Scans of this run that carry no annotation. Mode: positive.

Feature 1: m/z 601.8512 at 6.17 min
102.066 [171]  111.072 [29]  117.091 [72]  124.079 [266]  131.071 [48]  133.085 [999]  134.089 [41]  144.076 [25]  146.093 [159]  155.098 [310]  166.089 [21]  168.107 [51]  175.097 [41]  177.112 [488]  178.116 [28]  188.102 [20]  190.120 [21]  199.125 [215]  221.139 [205]  243.151 [137]  254.143 [25]  265.164 [64]  309.190 [35]  601.855 [33]

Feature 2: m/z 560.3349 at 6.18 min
95.047 [125]  99.044 [83]  102.067 [98]  111.042 [183]  113.058 [134]  114.072 [83]  131.069 [159]  133.084 [999]  144.076 [98]  147.115 [111]  150.948 [91]  157.084 [94]  175.098 [140]  177.111 [515]  281.139 [79]  287.148 [89]  293.067 [87]  305.156 [104]  315.965 [79]  349.185 [257]  358.172 [81]  393.209 [206]  432.743 [87]  437.236 [159]  481.255 [138]  502.598 [102]  521.264 [94]  525.288 [280]

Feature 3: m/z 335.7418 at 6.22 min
102.084 [34]  120.079 [34]  121.063 [50]  129.102 [267]  130.064 [144]  130.085 [508]  147.112 [702]  148.114 [58]  171.150 [999]  172.152 [185]  179.965 [122]  185.165 [656]  186.168 [72]  188.067 [93]  197.975 [89]  199.145 [508]  200.146 [42]  213.160 [748]  214.164 [48]  220.089 [45]  237.177 [35]  242.187 [90]  257.981 [34]  260.197 [864]  261.200 [88]  309.180 [37]  312.228 [198]  313.233 [35]

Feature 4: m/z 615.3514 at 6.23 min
117.090 [67]  124.079 [90]  131.070 [61]  133.086 [999]  134.088 [125]  144.076 [557]  166.089 [417]  168.107 [43]  175.096 [52]  177.112 [497]  178.115 [47]  188.103 [600]  210.115 [158]  221.140 [82]  232.129 [257]  243.153 [86]  245.135 [46]  254.142 [149]  265.166 [62]  276.156 [184]  298.168 [69]  390.846 [47]  516.325 [47]  525.288 [70]  591.319 [93]  596.980 [46]  612.889 [75]  615.357 [107]

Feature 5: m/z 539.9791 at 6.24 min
95.049 [35]  99.044 [44]  113.058 [83]  117.089 [44]  131.070 [58]  133.085 [999]  134.087 [56]  155.068 [84]  155.098 [53]  175.096 [49]  177.112 [381]  195.123 [66]  199.097 [44]  219.123 [46]  221.139 [127]  239.149 [119]  243.123 [38]  265.166 [41]  283.173 [55]  309.188 [38]  327.203 [86]  331.177 [39]  371.228 [61]  415.251 [94]  419.227 [33]  459.280 [41]  503.309 [44]  539.985 [82]

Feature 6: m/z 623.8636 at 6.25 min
102.066 [201]  111.072 [50]  117.090 [42]  124.080 [231]  131.070 [50]  133.085 [999]  134.088 [64]  146.093 [88]  155.099 [267]  168.106 [50]  175.097 [56]  177.112 [613]  178.115 [42]  190.120 [40]  199.125 [223]  219.122 [25]  221.139 [318]  222.143 [21]  243.151 [139]  265.165 [128]  287.178 [29]  309.191 [63]  441.271 [23]  576.646 [27]  620.668 [35]  621.002 [37]

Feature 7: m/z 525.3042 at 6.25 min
102.065 [109]  117.093 [96]  131.069 [114]  133.085 [999]  144.075 [102]  155.100 [114]  166.092 [91]  175.033 [153]  177.111 [471]  188.105 [114]  221.138 [205]  239.147 [164]  250.131 [96]  265.164 [123]  286.158 [141]  310.070 [125]  344.002 [98]  355.196 [134]  388.256 [116]  400.775 [93]  415.250 [121]  425.698 [102]  451.757 [91]  502.260 [112]  504.258 [173]  505.295 [107]  522.356 [96]  523.282 [132]

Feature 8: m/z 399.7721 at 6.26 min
102.065 [342]  116.969 [195]  118.984 [304]  124.079 [299]  130.085 [337]  131.118 [315]  133.085 [602]  134.979 [787]  143.038 [233]  147.052 [206]  150.050 [212]  152.946 [999]  170.956 [195]  185.165 [310]  194.987 [201]  199.146 [212]  203.041 [684]  209.010 [228]  212.997 [271]  213.161 [271]  221.054 [478]  243.930 [233]  246.936 [364]  247.031 [233]  260.194 [396]  265.043 [304]  273.950 [217]  398.163 [217]

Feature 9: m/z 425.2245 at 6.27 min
102.067 [521]  122.064 [62]  124.080 [299]  131.071 [43]  133.085 [999]  144.076 [312]  146.093 [162]  147.116 [53]  155.099 [301]  166.091 [331]  168.107 [115]  177.112 [625]  178.118 [50]  188.102 [258]  199.125 [68]  210.114 [94]  221.139 [202]  239.146 [49]  243.148 [85]  254.145 [65]  260.195 [45]  265.165 [64]  305.154 [52]  315.203 [47]  393.208 [46]  409.178 [44]  415.248 [47]  425.227 [142]

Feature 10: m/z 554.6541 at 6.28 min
102.066 [63]  123.059 [63]  124.080 [79]  131.068 [54]  133.085 [999]  134.089 [68]  137.059 [42]  146.093 [57]  155.070 [48]  155.099 [48]  167.085 [48]  168.105 [36]  175.096 [87]  177.112 [454]  195.122 [65]  199.097 [46]  211.114 [38]  221.139 [61]  239.149 [45]  243.122 [66]  283.176 [75]  309.190 [39]  327.202 [93]  371.228 [68]  415.251 [73]  459.281 [76]  503.309 [51]  554.662 [161]

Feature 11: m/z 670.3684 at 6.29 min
124.079 [14]  131.069 [8]  133.085 [95]  134.090 [8]  144.076 [45]  146.093 [6]  155.099 [5]  166.091 [53]  177.111 [38]  188.103 [43]  210.115 [26]  221.138 [15]  232.129 [28]  254.142 [9]  265.165 [7]  276.157 [7]  298.165 [9]  659.383 [16]  659.883 [11]  660.382 [6]  667.366 [13]  667.894 [49]  668.399 [44]  670.374 [999]

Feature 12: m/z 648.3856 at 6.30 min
102.066 [218]  111.072 [25]  113.059 [29]  117.090 [44]  124.080 [250]  131.069 [73]  133.085 [999]  134.089 [49]  146.094 [120]  155.099 [295]  166.090 [23]  168.107 [72]  175.096 [57]  177.112 [599]  178.115 [22]  199.125 [176]  219.122 [23]  221.139 [193]  243.151 [145]  265.163 [103]  287.178 [41]  309.192 [30]  441.290 [24]  645.887 [21]

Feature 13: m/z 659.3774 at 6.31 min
102.067 [37]  117.092 [38]  122.065 [46]  124.080 [43]  131.070 [59]  133.085 [999]  134.088 [70]  144.076 [589]  145.079 [41]  155.098 [69]  166.090 [688]  175.098 [72]  177.112 [441]  188.103 [613]  199.126 [37]  210.116 [295]  219.125 [38]  221.137 [139]  232.129 [291]  250.096 [37]  254.142 [223]  265.165 [37]  276.156 [196]  298.169 [87]  320.181 [41]  655.352 [39]  657.406 [40]  659.381 [129]

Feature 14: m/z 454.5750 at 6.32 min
102.066 [223]  111.073 [40]  117.091 [42]  122.062 [36]  124.080 [378]  131.070 [35]  133.085 [999]  134.088 [66]  144.076 [492]  146.093 [229]  149.086 [33]  155.098 [198]  166.090 [452]  168.107 [62]  175.095 [39]  177.112 [430]  188.102 [290]  190.120 [39]  199.126 [102]  210.116 [148]  221.139 [167]  232.128 [222]  235.793 [35]  254.141 [86]  265.164 [90]  298.167 [32]  447.248 [37]  452.909 [151]

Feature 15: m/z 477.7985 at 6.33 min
101.069 [126]  102.067 [150]  124.080 [174]  133.086 [212]  146.093 [74]  157.060 [141]  177.111 [105]  185.165 [99]  199.145 [63]  211.109 [54]  213.159 [146]  221.138 [58]  228.134 [348]  242.150 [74]  256.129 [999]  257.131 [110]  257.160 [146]  258.144 [336]  275.170 [239]  276.174 [57]  310.176 [98]  327.209 [62]  355.197 [618]  356.201 [122]  388.254 [403]  389.260 [85]  468.282 [195]  474.580 [137]

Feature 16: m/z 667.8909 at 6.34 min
102.067 [221]  111.073 [22]  117.090 [39]  124.080 [280]  131.070 [64]  133.086 [999]  134.088 [45]  146.093 [100]  155.099 [266]  168.107 [95]  175.097 [65]  177.112 [677]  178.114 [47]  188.102 [20]  199.125 [161]  219.123 [22]  221.138 [228]  222.141 [21]  232.130 [20]  243.150 [123]  265.164 [126]  287.177 [30]  309.191 [50]  353.214 [25]  667.900 [63]

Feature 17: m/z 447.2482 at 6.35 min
102.066 [400]  111.071 [48]  117.090 [28]  124.080 [387]  131.070 [50]  133.085 [999]  134.089 [43]  146.093 [194]  155.098 [412]  164.104 [20]  168.107 [76]  175.096 [45]  177.112 [533]  178.115 [52]  199.126 [167]  221.138 [197]  243.152 [47]  265.165 [49]

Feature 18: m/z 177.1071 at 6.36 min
95.971 [118]  97.993 [162]  100.075 [377]  101.002 [999]  103.053 [143]  105.043 [107]  106.064 [74]  106.999 [132]  108.079 [157]  115.054 [69]  116.004 [182]  117.067 [171]  118.072 [77]  119.072 [63]  119.948 [66]  120.081 [242]  121.077 [72]  128.062 [212]  128.093 [72]  128.106 [107]  130.064 [107]  131.066 [80]  132.077 [66]  132.106 [74]  134.103 [72]  136.076 [91]  152.060 [88]  165.030 [63]

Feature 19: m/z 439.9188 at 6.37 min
102.067 [542]  117.089 [250]  124.080 [392]  129.101 [155]  133.085 [999]  144.078 [409]  145.072 [164]  146.093 [224]  155.098 [344]  166.091 [568]  177.113 [194]  187.046 [155]  199.123 [233]  221.142 [151]  232.127 [293]  243.153 [224]  248.849 [164]  263.084 [185]  283.175 [198]  315.157 [439]  327.029 [202]  333.660 [202]  336.246 [185]  348.674 [164]  358.183 [190]  406.253 [172]  435.795 [202]  438.208 [177]

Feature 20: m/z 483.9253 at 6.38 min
102.066 [11]  117.091 [12]  124.080 [28]  133.085 [86]  144.077 [52]  146.093 [8]  166.090 [68]  177.112 [39]  188.103 [53]  199.124 [8]  210.117 [32]  221.118 [13]  221.139 [14]  232.128 [18]  235.793 [11]  243.150 [9]  254.141 [21]  276.158 [15]  280.154 [8]  298.168 [8]  441.295 [7]  469.276 [8]  474.949 [7]  476.938 [40]  477.273 [20]  481.926 [96]  482.261 [92]  483.931 [999]

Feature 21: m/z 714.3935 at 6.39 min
102.067 [27]  117.090 [22]  124.080 [35]  131.068 [21]  133.085 [216]  134.088 [23]  144.077 [82]  155.100 [21]  166.090 [76]  168.107 [14]  177.112 [104]  188.103 [61]  199.125 [14]  210.117 [45]  219.120 [13]  221.138 [39]  232.129 [32]  243.151 [16]  254.145 [12]  265.165 [16]  276.156 [26]  309.192 [13]  703.404 [27]  703.912 [15]  711.388 [14]  711.922 [67]  712.424 [73]  714.399 [999]

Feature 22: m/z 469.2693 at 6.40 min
102.067 [217]  117.090 [63]  122.063 [35]  124.080 [354]  133.085 [999]  134.088 [62]  144.076 [534]  146.093 [151]  155.099 [211]  166.090 [505]  168.106 [123]  177.112 [637]  178.116 [42]  188.103 [456]  190.119 [38]  199.125 [121]  210.116 [223]  212.131 [40]  221.138 [195]  232.129 [194]  243.152 [72]  254.142 [97]  257.816 [65]  265.165 [95]  276.156 [142]  287.168 [97]  393.209 [51]  467.289 [58]

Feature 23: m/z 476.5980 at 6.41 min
102.066 [409]  111.072 [52]  117.090 [35]  124.080 [406]  131.070 [40]  133.085 [999]  134.089 [56]  144.077 [60]  146.093 [192]  155.099 [410]  166.090 [76]  168.107 [92]  175.095 [35]  177.112 [598]  178.115 [34]  188.103 [51]  190.119 [22]  199.125 [211]  210.116 [55]  221.139 [253]  232.128 [38]  243.152 [73]  254.142 [23]  265.165 [65]  309.190 [25]

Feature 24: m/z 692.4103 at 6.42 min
102.067 [205]  117.090 [86]  124.080 [92]  131.070 [55]  133.085 [999]  134.090 [40]  144.077 [42]  146.094 [103]  155.097 [194]  159.099 [42]  168.105 [44]  175.098 [53]  177.111 [452]  177.136 [30]  190.120 [57]  199.125 [109]  219.119 [35]  221.138 [263]  232.127 [42]  243.152 [121]  265.163 [137]  266.172 [46]  287.173 [48]  307.177 [39]  309.187 [84]  441.281 [33]  482.325 [31]  690.411 [48]

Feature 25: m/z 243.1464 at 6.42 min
98.060 [321]  103.053 [223]  104.070 [158]  105.043 [167]  107.048 [228]  120.080 [999]  121.084 [186]  122.024 [186]  123.005 [432]  129.069 [163]  134.963 [167]  137.071 [228]  140.048 [283]  153.893 [288]  154.075 [344]  166.993 [293]  167.059 [506]  168.064 [376]  168.918 [353]  169.074 [177]  185.071 [437]  194.082 [167]  198.139 [228]  202.108 [186]  211.087 [604]  212.095 [200]  223.089 [558]  224.091 [167]

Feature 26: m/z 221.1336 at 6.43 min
96.935 [183]  97.990 [183]  98.933 [171]  102.927 [201]  104.993 [183]  106.023 [177]  106.978 [160]  117.937 [177]  118.927 [266]  121.100 [177]  128.033 [189]  129.068 [201]  131.060 [189]  132.939 [171]  132.970 [248]  134.956 [999]  135.105 [189]  152.965 [260]  155.060 [160]  158.098 [189]  164.029 [165]  175.056 [171]  191.086 [863]  191.109 [165]  192.088 [219]  193.038 [165]  205.100 [207]  219.118 [183]

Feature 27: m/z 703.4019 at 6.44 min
124.078 [358]  133.085 [737]  144.078 [259]  155.098 [248]  159.067 [145]  166.091 [999]  177.112 [783]  178.118 [131]  180.090 [124]  188.104 [503]  232.131 [230]  254.143 [156]  265.164 [290]  276.156 [163]  281.102 [131]  488.787 [128]  496.294 [135]  520.260 [124]  571.698 [166]  618.576 [124]  637.399 [131]  641.330 [128]  651.026 [138]  698.762 [135]  700.203 [138]  700.375 [156]  701.382 [209]  701.867 [166]

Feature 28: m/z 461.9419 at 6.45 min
102.066 [201]  103.036 [40]  111.074 [62]  123.062 [59]  124.080 [360]  125.084 [37]  131.066 [39]  133.085 [999]  134.086 [44]  135.091 [51]  146.094 [208]  155.099 [220]  156.099 [46]  166.088 [58]  167.084 [44]  168.108 [45]  177.111 [405]  184.083 [39]  199.125 [193]  221.141 [45]  243.151 [77]  265.159 [61]  279.837 [34]  373.122 [33]  383.961 [34]  413.159 [34]  416.914 [41]  459.266 [44]

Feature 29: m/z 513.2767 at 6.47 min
102.066 [48]  117.091 [12]  122.062 [11]  124.079 [56]  133.085 [190]  134.089 [11]  144.076 [102]  146.093 [37]  155.098 [48]  166.090 [101]  177.112 [116]  188.102 [75]  199.125 [23]  210.116 [62]  221.138 [32]  232.128 [46]  254.143 [29]  265.143 [10]  265.166 [16]  276.153 [24]  287.171 [11]  298.169 [13]  505.953 [36]  506.287 [24]  506.955 [11]  511.277 [77]  511.615 [72]  513.282 [999]

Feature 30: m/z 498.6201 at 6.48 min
102.066 [347]  117.090 [41]  124.080 [337]  133.085 [999]  134.088 [67]  144.076 [626]  146.093 [180]  155.099 [324]  166.090 [621]  168.106 [133]  175.096 [55]  177.112 [637]  188.103 [478]  190.121 [36]  199.125 [202]  210.116 [252]  221.138 [296]  232.130 [230]  243.151 [149]  254.142 [198]  257.817 [66]  265.164 [132]  276.155 [132]  287.170 [91]  309.191 [61]  349.182 [47]  437.235 [50]  496.600 [48]

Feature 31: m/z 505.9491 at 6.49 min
102.066 [378]  111.072 [62]  117.091 [45]  124.080 [438]  131.070 [50]  133.085 [999]  134.089 [48]  144.077 [80]  146.093 [213]  155.098 [443]  166.090 [109]  168.107 [95]  175.096 [35]  177.112 [683]  178.115 [39]  188.103 [65]  190.120 [24]  199.125 [223]  210.117 [61]  212.132 [23]  221.139 [303]  222.141 [21]  232.129 [40]  243.152 [134]  254.143 [30]  265.164 [100]  276.155 [24]  309.191 [45]

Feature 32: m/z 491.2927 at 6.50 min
102.066 [320]  124.080 [390]  131.071 [48]  133.085 [999]  134.089 [64]  144.078 [23]  146.093 [202]  155.098 [397]  156.101 [24]  164.103 [21]  168.106 [109]  175.095 [27]  177.112 [611]  178.114 [33]  188.102 [39]  199.126 [284]  219.123 [24]  221.139 [258]  222.140 [31]  243.151 [189]  265.164 [71]  287.179 [29]  309.190 [53]

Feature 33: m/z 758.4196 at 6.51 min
102.067 [106]  117.091 [80]  124.079 [164]  131.070 [87]  133.085 [999]  134.088 [47]  144.077 [94]  146.094 [99]  155.098 [279]  161.117 [43]  166.089 [45]  168.105 [62]  175.095 [75]  177.112 [657]  188.103 [111]  190.121 [47]  199.125 [195]  219.123 [69]  221.138 [299]  232.129 [54]  243.151 [77]  254.142 [57]  265.166 [110]  276.154 [43]  287.179 [48]  309.191 [88]  755.949 [115]  758.425 [688]

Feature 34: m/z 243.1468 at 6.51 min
98.058 [302]  102.969 [131]  103.054 [245]  104.955 [145]  104.983 [123]  106.999 [180]  107.049 [131]  120.080 [999]  120.942 [127]  123.006 [171]  130.065 [206]  131.054 [162]  134.976 [175]  138.072 [131]  140.039 [149]  150.967 [145]  150.986 [193]  153.137 [166]  153.892 [298]  154.074 [491]  158.986 [131]  168.100 [166]  170.914 [131]  180.982 [175]  183.028 [127]  213.141 [145]  214.117 [136]  229.098 [140]

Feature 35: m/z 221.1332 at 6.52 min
95.085 [137]  103.003 [167]  103.053 [203]  117.058 [269]  119.002 [208]  120.919 [142]  128.048 [157]  131.067 [132]  134.956 [999]  135.957 [152]  138.013 [157]  142.062 [279]  144.045 [167]  145.047 [249]  145.143 [203]  146.931 [127]  154.950 [177]  163.954 [142]  165.069 [117]  168.070 [117]  173.057 [208]  176.985 [203]  177.135 [167]  186.055 [117]  191.081 [259]  193.097 [127]  201.139 [122]  218.084 [162]

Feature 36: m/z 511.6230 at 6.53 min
102.066 [301]  117.090 [48]  122.063 [47]  124.080 [299]  131.070 [58]  133.085 [999]  134.089 [54]  144.076 [406]  146.093 [213]  155.099 [201]  166.090 [513]  168.107 [116]  177.112 [559]  188.102 [324]  199.125 [164]  210.116 [291]  221.139 [268]  232.129 [88]  243.150 [136]  254.143 [130]  257.816 [64]  265.164 [113]  276.156 [99]  287.176 [46]  301.842 [50]  302.177 [71]  309.189 [64]  331.194 [55]

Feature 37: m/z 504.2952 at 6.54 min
102.066 [347]  111.073 [69]  113.058 [21]  115.074 [26]  117.091 [33]  124.080 [442]  131.070 [33]  133.085 [999]  134.088 [51]  144.077 [37]  146.093 [250]  155.099 [379]  166.089 [40]  168.107 [115]  175.097 [39]  177.112 [744]  178.115 [40]  190.122 [46]  199.125 [286]  200.128 [24]  219.124 [30]  221.139 [407]  243.151 [161]  265.165 [140]  279.840 [21]  287.180 [24]  309.191 [48]  353.213 [23]

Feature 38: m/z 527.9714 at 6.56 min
102.066 [221]  111.072 [42]  124.080 [246]  131.069 [55]  133.085 [999]  134.088 [52]  144.076 [454]  146.093 [254]  155.099 [194]  166.090 [406]  168.107 [129]  175.096 [55]  177.112 [601]  188.103 [326]  199.125 [280]  210.116 [331]  221.139 [296]  232.129 [226]  243.151 [154]  254.143 [163]  257.818 [59]  265.164 [121]  276.154 [100]  287.166 [73]  298.169 [42]  301.842 [55]  331.195 [45]  526.302 [45]

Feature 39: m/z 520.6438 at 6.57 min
102.066 [249]  111.072 [58]  123.059 [23]  124.080 [400]  131.070 [45]  133.085 [999]  134.088 [34]  144.076 [21]  146.093 [176]  155.099 [377]  168.107 [92]  175.097 [24]  177.112 [618]  178.116 [22]  190.119 [36]  199.125 [289]  221.138 [329]  222.142 [29]  243.152 [183]  265.165 [110]  287.178 [21]  309.191 [48]  441.297 [51]

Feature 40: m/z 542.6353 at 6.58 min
102.066 [238]  117.091 [59]  124.080 [279]  131.070 [61]  133.085 [999]  134.089 [60]  144.076 [430]  146.093 [165]  155.099 [184]  166.090 [465]  168.107 [87]  177.112 [597]  188.103 [346]  199.124 [140]  210.116 [230]  221.138 [264]  232.130 [264]  243.150 [134]  254.142 [157]  257.816 [44]  265.165 [112]  276.156 [90]  287.168 [45]  301.841 [90]  309.190 [38]  535.304 [45]  540.977 [45]  542.633 [646]

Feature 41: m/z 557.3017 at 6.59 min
102.067 [68]  124.080 [73]  131.069 [16]  133.085 [278]  134.089 [15]  144.077 [144]  146.093 [65]  155.099 [44]  166.090 [165]  168.106 [36]  177.112 [156]  178.115 [17]  188.103 [124]  199.124 [42]  210.117 [90]  221.138 [79]  232.129 [68]  243.150 [37]  254.142 [49]  265.165 [28]  276.156 [36]  287.166 [15]  309.189 [16]  549.979 [39]  550.314 [38]  555.302 [50]  555.652 [72]  557.308 [999]

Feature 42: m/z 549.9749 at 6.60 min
102.066 [273]  111.072 [32]  117.090 [40]  124.080 [340]  131.069 [56]  133.085 [999]  134.088 [40]  144.076 [93]  146.094 [202]  155.098 [354]  166.090 [128]  168.107 [75]  175.095 [25]  177.112 [588]  178.115 [34]  188.104 [125]  190.121 [32]  199.126 [234]  210.116 [72]  221.138 [329]  232.129 [66]  243.151 [172]  254.142 [58]  265.164 [122]  276.156 [32]  287.178 [24]  309.190 [45]  549.981 [69]

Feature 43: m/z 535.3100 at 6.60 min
102.066 [298]  111.072 [23]  117.090 [26]  124.080 [263]  131.070 [40]  133.085 [999]  134.089 [65]  146.093 [193]  155.099 [483]  166.090 [40]  168.107 [101]  175.096 [33]  177.112 [689]  178.115 [39]  190.121 [43]  199.125 [356]  219.123 [29]  221.138 [336]  243.151 [207]  265.164 [110]  287.177 [40]  309.191 [50]  397.242 [20]

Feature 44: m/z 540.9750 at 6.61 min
102.066 [199]  117.089 [61]  123.059 [43]  124.080 [332]  133.085 [999]  144.077 [500]  146.093 [64]  155.099 [209]  166.090 [446]  168.106 [69]  175.097 [53]  177.112 [528]  188.103 [360]  189.100 [58]  199.124 [231]  210.117 [258]  221.138 [241]  232.129 [154]  243.150 [126]  254.142 [159]  265.165 [170]  272.829 [51]  276.154 [47]  287.170 [115]  301.843 [42]  302.179 [49]  309.193 [56]  331.196 [61]

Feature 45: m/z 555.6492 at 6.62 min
102.067 [191]  117.090 [55]  124.080 [231]  133.085 [999]  134.089 [49]  144.076 [406]  146.093 [146]  155.099 [165]  166.090 [497]  168.107 [87]  177.112 [539]  178.116 [45]  188.103 [373]  190.119 [62]  199.125 [159]  210.116 [269]  221.138 [291]  232.129 [172]  243.151 [127]  254.143 [145]  265.165 [165]  276.156 [109]  287.168 [71]  298.169 [55]  301.842 [65]  309.191 [45]  331.196 [56]  555.651 [59]

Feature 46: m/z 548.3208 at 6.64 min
102.066 [347]  111.072 [44]  117.090 [51]  124.080 [314]  131.069 [52]  133.085 [999]  134.089 [32]  144.076 [31]  146.093 [240]  155.099 [463]  166.090 [31]  168.106 [83]  175.096 [59]  177.112 [703]  178.116 [43]  188.104 [23]  190.120 [35]  199.125 [310]  221.138 [369]  232.130 [21]  243.151 [214]  265.164 [145]  287.179 [27]  309.190 [54]  353.216 [27]

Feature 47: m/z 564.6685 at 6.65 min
102.066 [274]  111.072 [30]  117.090 [57]  124.080 [345]  131.069 [46]  133.085 [999]  134.088 [40]  144.076 [34]  146.093 [231]  155.098 [454]  166.090 [68]  168.107 [87]  175.096 [32]  177.112 [657]  178.115 [45]  188.102 [47]  190.119 [47]  199.125 [311]  221.138 [389]  232.129 [31]  243.152 [209]  254.143 [28]  265.164 [159]  279.839 [25]  287.177 [44]  309.191 [63]  353.216 [25]  564.663 [28]

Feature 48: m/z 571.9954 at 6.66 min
102.066 [240]  111.072 [41]  117.091 [65]  124.080 [363]  131.069 [55]  133.085 [999]  134.089 [69]  144.076 [433]  146.093 [195]  155.098 [286]  166.090 [504]  168.107 [126]  177.112 [642]  188.103 [358]  199.126 [149]  210.117 [286]  221.139 [284]  232.130 [239]  243.150 [153]  254.142 [201]  257.817 [40]  265.164 [190]  276.156 [110]  287.172 [43]  298.169 [56]  301.842 [66]  331.197 [50]  570.328 [63]

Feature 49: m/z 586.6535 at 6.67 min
102.066 [152]  117.090 [63]  124.080 [245]  131.070 [63]  133.085 [747]  134.089 [48]  144.076 [371]  146.093 [169]  155.099 [166]  166.090 [373]  168.107 [66]  177.112 [449]  188.103 [301]  199.125 [129]  210.117 [247]  221.139 [234]  232.129 [181]  243.150 [81]  254.143 [125]  257.818 [39]  265.164 [92]  276.155 [81]  287.169 [46]  298.169 [55]  579.333 [41]  584.652 [40]  585.006 [92]  586.658 [999]

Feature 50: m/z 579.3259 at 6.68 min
102.066 [268]  111.072 [34]  117.090 [66]  124.080 [308]  131.070 [53]  133.085 [999]  134.089 [38]  144.077 [62]  146.093 [237]  155.099 [392]  166.090 [69]  168.107 [101]  175.096 [44]  177.112 [647]  178.115 [44]  188.103 [56]  190.120 [55]  199.125 [299]  210.117 [28]  219.122 [24]  221.138 [339]  232.129 [39]  243.151 [197]  254.142 [43]  265.165 [162]  287.177 [43]  309.191 [50]  353.215 [24]

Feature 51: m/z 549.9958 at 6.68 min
102.067 [150]  111.071 [63]  123.059 [102]  124.080 [303]  133.085 [999]  144.074 [84]  146.093 [247]  155.098 [390]  167.086 [77]  168.107 [135]  175.095 [55]  176.879 [99]  177.112 [576]  178.114 [73]  189.101 [88]  190.119 [81]  199.124 [289]  200.127 [50]  212.136 [53]  219.125 [41]  221.138 [445]  235.793 [53]  243.151 [145]  265.165 [90]  287.682 [43]  309.192 [77]  353.215 [41]  397.245 [49]

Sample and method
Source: Photorhabdus or Xenorhabdus
Mass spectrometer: impact
Preparation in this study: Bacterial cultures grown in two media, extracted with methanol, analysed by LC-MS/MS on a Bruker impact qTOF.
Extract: methanol
Material: bacterial culture extract
Method: Bruker impact qTOF LC-MS/MS
Dataset: PhotoXeno Thai screen
